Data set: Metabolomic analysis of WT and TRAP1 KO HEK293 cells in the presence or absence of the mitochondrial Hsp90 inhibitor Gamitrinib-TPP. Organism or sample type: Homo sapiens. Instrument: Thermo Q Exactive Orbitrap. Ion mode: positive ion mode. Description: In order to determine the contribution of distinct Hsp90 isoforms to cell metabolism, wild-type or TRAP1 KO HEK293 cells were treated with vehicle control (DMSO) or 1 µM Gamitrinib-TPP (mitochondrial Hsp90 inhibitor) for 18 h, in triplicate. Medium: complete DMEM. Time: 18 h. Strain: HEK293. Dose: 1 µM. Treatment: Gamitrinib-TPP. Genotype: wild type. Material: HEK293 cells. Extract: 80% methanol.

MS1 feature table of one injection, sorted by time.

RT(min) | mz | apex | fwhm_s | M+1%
14.48 | 164.930 | 2.0e5 | 29 | -
14.48 | 326.888 | 2.9e4 | 51 | -
14.48 | 341.918 | 2.3e4 | 54 | -
14.48 | 307.051 | 2.1e4 | 9 | -
14.48 | 322.966 | 1.7e4 | 16 | -
14.48 | 432.888 | 1.4e4 | 28 | -
14.50 | 340.884 | 5.4e4 | 28 | -
14.50 | 180.904 | 4.7e4 | 31 | -
14.50 | 405.029 | 2.5e4 | 12 | -
14.50 | 355.019 | 2.2e4 | 14 | -
14.50 | 298.187 | 1.8e4 | 14 | -
14.52 | 285.069 | 1.7e5 | 13 | 10
14.52 | 369.250 | 1.1e5 | 25 | 21
14.52 | 298.903 | 1.8e4 | 21 | -
14.52 | 301.043 | 1.5e4 | 8 | -
14.54 | 245.077 | 2.2e5 | 14 | 8
14.59 | 420.840 | 3.0e4 | 21 | -
14.59 | 382.883 | 2.6e4 | 37 | -
14.61 | 271.054 | 1.1e5 | 15 | -
14.61 | 318.893 | 6.6e4 | 20 | -
14.61 | 357.250 | 3.5e4 | 25 | -
14.61 | 304.906 | 2.3e4 | 25 | -
14.61 | 185.129 | 2.2e4 | 42 | -
14.61 | 382.856 | 1.9e4 | 25 | -
14.61 | 146.118 | 1.6e4 | 346 | -
14.63 | 262.897 | 1.2e5 | 22 | -
14.63 | 278.910 | 4.2e4 | 18 | -
14.63 | 212.954 | 3.3e4 | 18 | -
14.63 | 199.939 | 2.1e4 | 17 | -
14.63 | 340.875 | 2.0e4 | 22 | -
14.63 | 438.842 | 1.8e4 | 13 | -
14.63 | 356.887 | 1.6e4 | 34 | -
14.63 | 134.045 | 1.6e4 | 29 | -
14.65 | 164.921 | 1.5e5 | 21 | -
14.65 | 158.913 | 7.1e4 | 17 | -
14.65 | 278.862 | 4.6e4 | 16 | -
14.65 | 198.944 | 3.2e4 | 18 | -
14.65 | 398.858 | 3.1e4 | 18 | -
14.65 | 240.916 | 2.6e4 | 18 | -
14.65 | 284.879 | 2.4e4 | 21 | -
14.65 | 256.928 | 1.7e4 | 15 | -
14.65 | 500.806 | 1.7e4 | 12 | -
14.65 | 264.884 | 1.6e4 | 11 | -
14.65 | 391.002 | 1.6e4 | 9 | -
14.65 | 150.055 | 1.5e4 | 17 | -
14.65 | 382.847 | 1.5e4 | 12 | -
14.68 | 262.888 | 1.8e5 | 14 | -
14.68 | 137.983 | 4.5e4 | 14 | -
14.68 | 224.992 | 3.8e4 | 18 | -
14.68 | 180.894 | 3.2e4 | 20 | -
14.68 | 190.972 | 3.1e4 | 11 | -
14.68 | 278.871 | 2.7e4 | 21 | -
14.68 | 205.947 | 2.0e4 | 20 | -
14.68 | 310.921 | 1.8e4 | 11 | -
14.68 | 133.028 | 1.7e4 | 12 | -
14.68 | 144.934 | 1.6e4 | 13 | -
14.68 | 241.155 | 1.5e4 | 55 | -
14.68 | 185.961 | 1.5e4 | 13 | -
14.70 | 252.977 | 2.3e4 | 13 | -
14.70 | 382.836 | 2.0e4 | 11 | -
14.70 | 284.870 | 1.6e4 | 11 | -
14.72 | 257.932 | 5.0e4 | 14 | -
14.72 | 250.038 | 3.3e4 | 18 | -
14.72 | 192.033 | 1.9e4 | 11 | -
14.72 | 176.962 | 1.7e4 | 13 | -
14.74 | 264.054 | 8.3e4 | 17 | -
14.74 | 244.024 | 1.5e4 | 14 | -
14.74 | 168.990 | 1.5e4 | 9 | -
14.76 | 444.032 | 2.3e5 | 17 | 12
14.76 | 380.112 | 6.2e4 | 14 | -
14.76 | 466.014 | 4.0e4 | 20 | -
14.76 | 152.057 | 1.7e4 | 18 | -
14.79 | 606.084 | 5.8e4 | 16 | -
14.79 | 507.962 | 4.0e4 | 30 | -
14.79 | 746.858 | 2.2e4 | 17 | -
14.81 | 775.212 | 1.1e5 | 16 | 36
14.81 | 277.032 | 2.9e4 | 20 | -
14.81 | 621.946 | 2.7e4 | 18 | -
14.81 | 259.021 | 2.0e4 | 21 | -
14.83 | 524.956 | 8.6e4 | 18 | -
14.83 | 569.954 | 3.6e4 | 18 | -
14.83 | 299.014 | 2.1e4 | 17 | -
14.83 | 588.907 | 1.9e4 | 17 | -
14.83 | 561.969 | 1.6e4 | 18 | -
14.83 | 294.058 | 1.6e4 | 17 | -
14.85 | 547.972 | 2.5e5 | 18 | 27
14.85 | 523.972 | 1.6e5 | 20 | 22
14.85 | 528.941 | 1.4e5 | 18 | 13
14.85 | 564.998 | 6.2e4 | 17 | -
14.85 | 626.903 | 5.7e4 | 20 | 27
14.85 | 604.920 | 5.4e4 | 16 | -
14.85 | 541.982 | 4.3e4 | 18 | 23
14.85 | 648.888 | 3.6e4 | 18 | -
14.85 | 522.932 | 3.5e4 | 14 | -
14.85 | 566.925 | 3.0e4 | 17 | -
14.85 | 724.879 | 2.7e4 | 20 | -
14.85 | 797.194 | 2.5e4 | 17 | -
14.85 | 702.898 | 2.2e4 | 16 | -
14.85 | 563.949 | 2.1e4 | 18 | -
14.85 | 544.915 | 2.1e4 | 17 | -
14.85 | 599.979 | 1.7e4 | 14 | -
14.85 | 546.938 | 1.4e4 | 18 | -
14.87 | 338.030 | 6.2e4 | 16 | -
14.87 | 451.149 | 3.1e4 | 17 | -
14.90 | 439.156 | 7.9e4 | 13 | 18
14.90 | 356.076 | 2.0e4 | 16 | -
14.90 | 508.943 | 1.7e4 | 12 | -
14.90 | 507.945 | 1.6e4 | 12 | -
14.92 | 360.012 | 1.6e4 | 11 | -
14.94 | 550.923 | 2.4e4 | 17 | -
14.96 | 243.158 | 3.3e4 | 25 | -
15.05 | 227.223 | 7.4e4 | 70 | 14
15.05 | 603.936 | 3.3e4 | 20 | -
15.05 | 625.918 | 2.1e4 | 20 | -
15.05 | 314.964 | 1.7e4 | 13 | -
15.07 | 484.995 | 7.1e4 | 18 | -
15.07 | 310.009 | 4.2e4 | 17 | -
15.09 | 365.049 | 5.1e4 | 14 | -
15.12 | 425.140 | 2.1e5 | 14 | 17
15.12 | 505.960 | 7.5e4 | 20 | -
15.12 | 501.018 | 2.0e4 | 21 | -
15.14 | 522.988 | 5.3e4 | 20 | -
15.14 | 546.988 | 5.2e4 | 18 | 24
15.14 | 527.942 | 2.5e4 | 21 | -
15.14 | 485.996 | 2.1e4 | 20 | -
15.16 | 505.974 | 1.2e5 | 18 | -
15.16 | 447.122 | 4.6e4 | 14 | -
15.16 | 527.957 | 3.8e4 | 20 | -
15.16 | 360.884 | 2.2e4 | 79 | -
15.18 | 297.057 | 4.4e4 | 20 | -
15.18 | 564.798 | 1.5e4 | 36 | -
15.22 | 236.998 | 1.6e5 | 21 | -
15.22 | 112.051 | 9.5e4 | 33 | -
15.22 | 316.051 | 9.2e4 | 22 | 20
15.22 | 356.957 | 2.5e4 | 20 | -
15.22 | 252.972 | 2.5e4 | 25 | -
15.22 | 297.007 | 2.4e4 | 25 | -
15.22 | 354.007 | 2.3e4 | 25 | -
15.25 | 411.124 | 7.7e4 | 16 | 15
15.25 | 215.016 | 7.6e4 | 20 | -
15.25 | 117.074 | 1.8e4 | 54 | -
15.27 | 223.083 | 6.0e4 | 30 | -
15.27 | 433.106 | 3.1e4 | 14 | -
15.27 | 125.107 | 2.5e4 | 392 | -
15.27 | 275.025 | 2.1e4 | 22 | -
15.27 | 258.980 | 2.1e4 | 25 | -
15.27 | 334.975 | 1.5e4 | 26 | -
15.29 | 115.087 | 1.0e5 | 37 | -
15.29 | 320.218 | 3.5e4 | 43 | -
15.31 | 341.003 | 3.7e4 | 53 | -
15.31 | 306.075 | 3.5e4 | 17 | -
15.31 | 362.985 | 3.3e4 | 50 | -
15.31 | 155.079 | 1.6e4 | 18 | -
15.36 | 380.859 | 4.8e4 | 74 | -
15.38 | 406.949 | 1.6e4 | 28 | -
15.40 | 360.069 | 4.5e4 | 22 | -
15.40 | 384.967 | 4.3e4 | 39 | -
15.42 | 322.874 | 3.3e4 | 80 | -
15.44 | 189.135 | 4.0e4 | 25 | -
15.44 | 162.132 | 1.7e4 | 29 | -
15.47 | 251.160 | 4.9e4 | 28 | -
15.47 | 326.888 | 3.5e4 | 79 | -
15.49 | 382.866 | 2.9e4 | 80 | -
15.49 | 440.824 | 2.0e4 | 72 | -
15.49 | 163.108 | 1.7e4 | 78 | -
15.51 | 240.925 | 1.0e5 | 86 | -
15.51 | 412.895 | 1.5e4 | 80 | -
15.53 | 161.129 | 2.1e5 | 30 | -
15.55 | 341.918 | 2.1e4 | 78 | -
15.55 | 297.917 | 1.8e4 | 75 | -
15.55 | 460.842 | 1.5e4 | 66 | -
15.58 | 183.975 | 2.0e5 | 95 | -
15.58 | 262.907 | 1.9e5 | 88 | -
15.58 | 420.851 | 2.0e4 | 79 | -
15.58 | 300.984 | 1.7e4 | 75 | -
15.60 | 306.093 | 1.0e5 | 15 | 11
15.60 | 278.881 | 4.5e4 | 80 | -
15.60 | 506.814 | 2.0e4 | 79 | -
15.60 | 360.859 | 1.8e4 | 79 | -
15.60 | 377.926 | 1.5e4 | 83 | -
15.62 | 300.892 | 1.1e5 | 86 | -
15.62 | 328.075 | 1.1e5 | 15 | 13
15.62 | 424.102 | 1.1e5 | 13 | 14
15.62 | 340.884 | 6.8e4 | 87 | -
15.62 | 446.084 | 3.1e4 | 12 | -
15.62 | 284.889 | 2.5e4 | 79 | -
15.62 | 344.049 | 2.2e4 | 15 | -
15.64 | 261.952 | 4.4e4 | 76 | -
15.64 | 366.881 | 2.2e4 | 79 | -
15.66 | 316.866 | 2.3e4 | 83 | -
15.66 | 261.121 | 2.0e4 | 124 | -
15.69 | 158.922 | 9.9e4 | 249 | -
15.69 | 404.865 | 3.9e4 | 80 | -
15.69 | 346.881 | 1.8e4 | 59 | -
15.71 | 356.858 | 1.7e4 | 78 | -
15.73 | 106.046 | 2.0e4 | 326 | -
15.75 | 322.993 | 1.5e4 | 49 | -
15.77 | 144.102 | 3.6e4 | 430 | -
15.80 | 358.030 | 3.7e4 | 26 | -
15.80 | 287.948 | 1.5e4 | 72 | -
15.86 | 643.942 | 3.4e4 | 18 | 29
15.86 | 307.059 | 3.1e4 | 16 | -
15.86 | 541.025 | 2.7e4 | 17 | -
15.88 | 545.982 | 1.2e5 | 21 | 15
15.88 | 563.978 | 1.1e5 | 20 | 22
15.88 | 586.994 | 3.8e4 | 17 | -
15.88 | 665.925 | 2.9e4 | 17 | -
15.88 | 589.945 | 1.7e4 | 17 | -
15.91 | 567.964 | 5.3e4 | 20 | -
15.91 | 581.005 | 4.0e4 | 24 | -
15.91 | 585.960 | 3.3e4 | 24 | -
15.91 | 487.213 | 1.5e4 | 17 | -
15.93 | 562.994 | 4.0e4 | 21 | -
15.93 | 687.908 | 1.6e4 | 18 | -
15.95 | 152.057 | 2.3e4 | 25 | -
15.97 | 237.144 | 2.4e4 | 40 | -
15.99 | 418.862 | 1.6e4 | 63 | -
16.01 | 484.054 | 3.9e4 | 14 | -
16.01 | 246.181 | 2.9e4 | 30 | -
16.04 | 259.961 | 1.9e4 | 241 | -
16.04 | 224.951 | 1.5e4 | 58 | -
16.08 | 136.022 | 2.1e4 | 391 | -
16.10 | 414.876 | 1.5e4 | 51 | -
16.12 | 603.024 | 5.1e4 | 14 | -
16.12 | 625.006 | 2.8e4 | 16 | -
16.12 | 422.036 | 2.5e4 | 17 | -
16.12 | 174.149 | 1.5e4 | 221 | -
16.15 | 113.046 | 2.2e4 | 75 | -
16.19 | 598.068 | 1.0e5 | 16 | 18
16.19 | 405.009 | 3.9e4 | 14 | -
16.23 | 204.033 | 2.2e4 | 29 | -
16.23 | 315.984 | 1.6e4 | 25 | -
16.26 | 252.034 | 1.9e4 | 37 | -
16.28 | 391.979 | 2.2e4 | 22 | -
16.30 | 272.020 | 9.2e4 | 26 | -
16.30 | 294.002 | 7.1e4 | 26 | -
16.30 | 147.104 | 2.6e4 | 28 | -
16.30 | 157.080 | 1.8e4 | 116 | -
16.32 | 186.022 | 1.9e4 | 30 | -
16.32 | 413.960 | 1.5e4 | 16 | -
16.34 | 147.106 | 6.9e4 | 16 | -
16.34 | 218.139 | 3.2e4 | 8 | -
16.34 | 409.012 | 2.3e4 | 29 | -
16.37 | 102.091 | 9.7e4 | 317 | -
16.37 | 231.069 | 3.1e4 | 34 | -
16.39 | 146.165 | 1.5e5 | 179 | -
16.39 | 147.119 | 9.7e4 | 25 | -
16.39 | 359.164 | 2.9e4 | 25 | -
16.41 | 425.015 | 3.4e4 | 29 | -
16.41 | 345.049 | 3.1e4 | 30 | -
16.43 | 129.102 | 2.3e5 | 26 | -
16.43 | 289.053 | 1.1e5 | 29 | -
16.43 | 148.110 | 9.6e4 | 25 | -
16.43 | 358.200 | 2.7e4 | 21 | -
16.45 | 84.081 | 2.1e5 | 39 | 6
16.45 | 131.162 | 6.0e4 | 436 | -
16.45 | 267.071 | 4.5e4 | 29 | -
16.45 | 327.080 | 3.8e4 | 29 | -
16.45 | 229.103 | 3.4e4 | 30 | -
16.45 | 446.997 | 2.6e4 | 30 | -
16.45 | 251.085 | 2.2e4 | 33 | -
16.45 | 483.005 | 2.0e4 | 28 | -
16.45 | 481.016 | 2.0e4 | 30 | -
16.45 | 111.067 | 1.7e4 | 192 | -
16.48 | 147.120 | 7.1e4 | 11 | -
16.48 | 387.030 | 4.2e4 | 30 | -
16.48 | 147.122 | 3.4e4 | 15 | -
16.48 | 363.046 | 2.7e4 | 26 | -
16.48 | 367.031 | 2.7e4 | 30 | -
16.48 | 133.086 | 2.4e4 | 326 | -
16.48 | 130.082 | 2.3e4 | 25 | -
16.48 | 431.012 | 2.1e4 | 30 | -
16.48 | 207.051 | 2.1e4 | 34 | -
16.48 | 130.082 | 1.7e4 | 12 | -
16.50 | 130.091 | 2.8e4 | 25 | -
16.50 | 99.092 | 2.8e4 | 28 | -
16.50 | 114.096 | 1.7e4 | 16 | -
16.50 | 278.910 | 1.6e4 | 32 | -
16.52 | 150.091 | 4.6e4 | 435 | -
16.52 | 365.036 | 1.8e4 | 29 | -
16.54 | 311.035 | 7.0e4 | 32 | -
16.54 | 89.071 | 4.5e4 | 450 | -
16.54 | 170.098 | 2.5e4 | 25 | -
16.54 | 267.059 | 1.9e4 | 26 | -
16.56 | 273.080 | 3.3e4 | 33 | -
16.56 | 122.060 | 1.6e4 | 316 | -
16.56 | 430.994 | 1.5e4 | 25 | -
16.59 | 389.013 | 1.8e4 | 32 | -
16.63 | 139.075 | 1.8e4 | 381 | -
16.70 | 131.082 | 3.6e4 | 436 | -
16.74 | 150.113 | 2.6e4 | 429 | -
16.76 | 158.165 | 1.1e5 | 225 | -
16.76 | 184.046 | 1.9e4 | 193 | -
16.76 | 382.866 | 1.7e4 | 42 | -
16.83 | 169.134 | 3.7e4 | 436 | -
16.83 | 237.196 | 3.7e4 | 430 | -
16.83 | 116.118 | 2.9e4 | 386 | -
16.83 | 177.119 | 2.2e4 | 33 | -
16.85 | 112.076 | 4.0e4 | 390 | -
16.85 | 118.123 | 2.1e4 | 238 | -
16.87 | 111.092 | 2.6e4 | 390 | -
16.87 | 177.126 | 2.5e4 | 26 | -
16.87 | 157.109 | 2.2e4 | 30 | -
16.89 | 175.109 | 6.6e4 | 33 | -
16.89 | 110.060 | 4.0e4 | 437 | -
16.89 | 203.184 | 2.5e4 | 389 | -
16.89 | 175.104 | 1.9e4 | 35 | -
16.89 | 131.101 | 1.9e4 | 31 | -
16.91 | 154.123 | 2.0e4 | 243 | -
16.93 | 112.087 | 4.6e4 | 38 | -
16.93 | 166.054 | 2.8e4 | 209 | -
16.93 | 175.144 | 2.4e4 | 14 | -
16.93 | 171.101 | 2.2e4 | 170 | -
16.93 | 253.096 | 2.0e4 | 31 | -
16.93 | 146.093 | 1.7e4 | 165 | -
16.96 | 475.053 | 1.3e5 | 16 | 15
16.96 | 295.078 | 7.9e4 | 27 | -
16.96 | 317.060 | 6.4e4 | 26 | -
16.96 | 70.065 | 4.8e4 | 39 | -
16.96 | 497.035 | 3.9e4 | 14 | -
16.96 | 179.090 | 2.1e4 | 29 | -
16.96 | 373.055 | 2.0e4 | 23 | -
16.96 | 339.041 | 1.8e4 | 25 | -
16.96 | 185.092 | 1.8e4 | 319 | -
16.98 | 158.093 | 2.3e5 | 29 | 9
16.98 | 219.083 | 1.4e5 | 26 | -
16.98 | 127.098 | 8.2e4 | 33 | -
16.98 | 146.081 | 4.3e4 | 434 | -
16.98 | 213.075 | 2.5e4 | 25 | -
16.98 | 128.082 | 2.2e4 | 104 | -
16.98 | 186.185 | 2.0e4 | 390 | -
16.98 | 437.019 | 1.6e4 | 16 | -
17.00 | 149.023 | 2.0e4 | 219 | -
17.00 | 235.057 | 1.7e4 | 23 | -
17.00 | 125.096 | 1.6e4 | 283 | -
17.00 | 395.037 | 1.4e4 | 21 | -
17.02 | 259.190 | 3.2e4 | 429 | -
17.02 | 355.086 | 2.5e4 | 25 | -
17.02 | 259.075 | 1.9e4 | 23 | -
17.02 | 168.102 | 1.5e4 | 157 | -
17.02 | 153.091 | 1.5e4 | 128 | -
17.02 | 391.053 | 1.5e4 | 13 | -
17.04 | 175.107 | 3.9e4 | 31 | -
17.04 | 175.098 | 2.1e4 | 26 | -
17.04 | 187.037 | 1.9e4 | 170 | -
17.04 | 191.164 | 1.8e4 | 354 | -
17.04 | 175.139 | 1.5e4 | 30 | -
17.06 | 175.129 | 7.2e4 | 26 | -
17.06 | 180.904 | 5.7e4 | 246 | -
17.06 | 114.087 | 1.6e4 | 288 | -
17.09 | 175.111 | 1.9e5 | 31 | -
17.09 | 172.097 | 3.1e4 | 328 | -
17.09 | 76.076 | 2.4e4 | 424 | -
17.09 | 129.113 | 2.2e4 | 26 | -
17.09 | 174.088 | 2.1e4 | 59 | -
17.09 | 186.912 | 1.8e4 | 150 | -
17.09 | 279.093 | 1.8e4 | 65 | -
17.09 | 124.938 | 1.8e4 | 243 | -
17.11 | 103.087 | 1.5e5 | 345 | -
17.11 | 173.104 | 3.1e4 | 33 | -
17.11 | 140.071 | 1.5e4 | 205 | -
17.15 | 155.107 | 1.5e4 | 275 | -
17.19 | 167.107 | 1.5e4 | 221 | -
17.22 | 220.925 | 1.8e5 | 243 | -
17.22 | 243.983 | 3.1e4 | 226 | -
17.24 | 184.920 | 1.6e4 | 33 | -
17.26 | 157.086 | 1.7e4 | 243 | -
17.30 | 158.118 | 2.8e4 | 387 | -
17.33 | 185.128 | 1.5e4 | 112 | -
17.33 | 127.075 | 1.5e4 | 170 | -
17.35 | 123.100 | 2.2e4 | 242 | -
17.39 | 189.135 | 2.2e5 | 26 | -
17.44 | 286.056 | 2.5e4 | 13 | -
17.44 | 541.996 | 2.3e4 | 18 | -
17.44 | 581.975 | 2.1e4 | 16 | -
17.44 | 169.097 | 1.5e4 | 25 | -
17.46 | 276.071 | 3.5e4 | 16 | -
17.46 | 486.001 | 2.8e4 | 20 | -
17.46 | 212.055 | 2.2e4 | 13 | -
17.46 | 442.023 | 1.5e4 | 13 | -
17.48 | 366.041 | 2.8e5 | 16 | 13
17.48 | 304.066 | 1.1e5 | 14 | 15
17.48 | 464.018 | 9.5e4 | 17 | 18
17.48 | 388.022 | 8.4e4 | 18 | -
17.48 | 665.128 | 5.5e4 | 12 | 31
17.48 | 339.103 | 3.3e4 | 14 | -
17.48 | 549.981 | 3.0e4 | 16 | -
17.48 | 410.005 | 2.8e4 | 16 | -
17.48 | 687.111 | 2.5e4 | 12 | -
17.48 | 258.061 | 2.1e4 | 13 | -
17.48 | 403.997 | 1.8e4 | 13 | -
17.48 | 527.999 | 1.6e4 | 14 | -
17.48 | 583.962 | 1.5e4 | 8 | -
17.50 | 360.033 | 1.8e5 | 14 | 12
17.50 | 382.014 | 3.4e4 | 17 | -
17.50 | 194.045 | 2.6e4 | 16 | -
17.50 | 464.004 | 2.3e4 | 14 | -
17.50 | 309.129 | 1.8e4 | 104 | -
17.50 | 190.138 | 1.7e4 | 26 | -
17.50 | 184.133 | 1.6e4 | 280 | -
